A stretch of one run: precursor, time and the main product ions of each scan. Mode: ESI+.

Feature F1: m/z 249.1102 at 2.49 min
55.012 31
86.096 34
170.124 38
188.070 39
203.071 80
204.102 118
205.050 58
226.924 38
231.065 52
231.101 63
233.092 37
237.087 57
249.110 999

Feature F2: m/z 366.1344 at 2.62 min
70.066 29
72.081 65
81.034 27
84.081 64
86.097 67
90.977 35
107.073 44
111.951 25
120.081 38
128.838 27
130.087 29
134.060 29
144.081 34
148.108 29
201.103 29
313.072 32
333.098 32
366.134 999

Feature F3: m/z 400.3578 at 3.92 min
91.890 9
111.044 7
129.055 8
147.066 5
400.358 999

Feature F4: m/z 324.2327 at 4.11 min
95.086 35
121.101 35
123.081 53
128.004 39
187.230 41
192.158 40
193.924 39
195.230 41
225.091 52
267.962 35
280.206 52
324.232 999

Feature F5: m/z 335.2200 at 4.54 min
58.918 53
76.892 53
80.948 121
83.086 60
90.977 103
91.890 69
94.087 52
104.989 59
117.085 58
119.085 54
144.828 51
156.200 56
193.996 55
204.244 60
289.163 67
335.220 999

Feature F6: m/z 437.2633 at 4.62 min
51.992 49
53.067 45
54.049 47
55.047 41
67.084 48
81.070 88
93.885 47
95.086 79
97.065 57
99.044 82
109.101 52
119.086 57
155.071 160
175.905 48
180.102 151
183.175 64
251.287 59
306.298 74
308.125 87
437.264 999

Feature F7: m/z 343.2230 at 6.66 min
51.894 54
74.043 62
80.948 147
89.060 84
91.888 72
95.085 76
97.065 71
107.967 86
133.086 152
135.117 77
140.069 90
140.919 72
149.004 60
162.907 145
343.222 999

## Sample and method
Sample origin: Homo sapiens
Acquired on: Q Exactive
Preparation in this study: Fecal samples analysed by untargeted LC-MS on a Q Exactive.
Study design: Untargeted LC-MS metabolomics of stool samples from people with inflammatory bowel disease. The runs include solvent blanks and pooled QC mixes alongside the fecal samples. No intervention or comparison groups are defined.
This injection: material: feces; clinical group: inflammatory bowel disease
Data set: IBD Stool Samples Metabolomics
MassIVE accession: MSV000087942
